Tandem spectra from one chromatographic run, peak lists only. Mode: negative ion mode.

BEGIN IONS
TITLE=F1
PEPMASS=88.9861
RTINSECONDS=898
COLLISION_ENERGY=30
59.0120 3
60.9913 100
71.0120 6
87.0068 6
88.9861 69
END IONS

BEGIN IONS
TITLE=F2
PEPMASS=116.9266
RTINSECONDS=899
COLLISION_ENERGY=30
59.0121 3
73.0277 51
74.0229 3
74.0309 2
99.0069 6
99.9239 14
116.9267 100
END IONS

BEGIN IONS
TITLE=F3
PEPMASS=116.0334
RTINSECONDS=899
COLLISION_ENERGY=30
59.0122 5
72.0435 5
73.0277 100
74.0229 7
88.0384 3
98.0229 5
99.0069 9
99.9239 24
116.0335 12
END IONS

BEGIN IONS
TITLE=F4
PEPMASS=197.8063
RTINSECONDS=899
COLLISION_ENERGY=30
61.9866 11
103.9183 27
122.8923 8
123.9000 6
141.9107 18
153.8982 10
160.8403 33
162.8373 86
169.9059 4
197.8063 100
END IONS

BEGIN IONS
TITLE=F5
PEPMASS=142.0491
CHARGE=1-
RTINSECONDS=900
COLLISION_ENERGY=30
68.9978 20
99.0430 10
142.0492 100
END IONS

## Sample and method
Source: Homo sapiens
Genotype: SIRT3 knockdown (shSIRT3)
Strain: RKO
Method: negative mode, HSS T3 reversed phase
Time: 72 h pyruvate deprivation
Treatment: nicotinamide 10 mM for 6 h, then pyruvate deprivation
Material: colorectal cancer cells
Study: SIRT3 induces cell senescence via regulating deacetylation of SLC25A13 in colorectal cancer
